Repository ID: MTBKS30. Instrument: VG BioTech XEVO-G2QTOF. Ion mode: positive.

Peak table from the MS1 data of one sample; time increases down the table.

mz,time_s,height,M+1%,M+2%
568.464,698,3.6e2,-,-
722.489,698,7.4e2,-,-
744.593,698,6.1e2,-,-
634.449,698,5.9e2,-,-
832.638,698,4.3e2,-,-
818.559,698,4.1e2,-,-
720.388,698,7.5e2,-,-
568.487,698,6.1e2,-,-
679.460,698,5.9e2,-,-
781.367,698,5.1e2,-,-
242.284,698,3.9e2,-,-
607.275,698,5.2e2,-,-
761.407,698,8.0e2,-,-
508.457,698,5.1e2,-,-
634.423,698,5.0e2,-,-
502.356,698,4.8e2,-,-
854.589,698,4.6e2,-,-
788.613,698,4.6e2,-,-
413.311,698,4.1e2,-,-
680.359,698,7.9e2,59,-
767.524,698,5.9e2,-,-
854.559,699,7.1e2,-,-
822.415,699,3.8e2,-,-
680.349,699,7.4e2,63,-
171.149,699,5.2e2,-,-
700.569,699,3.8e2,-,-
941.618,699,4.7e2,-,-
761.417,699,4.6e2,-,-
590.396,699,3.9e2,-,-
480.428,699,4.9e2,-,-
524.446,699,4.4e2,-,-
811.540,699,4.1e2,-,-
898.609,699,6.1e2,-,-
793.554,699,3.8e2,43,-
897.583,699,1.1e3,-,-
721.377,699,3.9e2,-,-
656.523,700,5.0e2,-,-
767.511,700,4.5e2,-,-
788.456,700,4.6e2,-,-
854.572,700,7.1e2,74,-
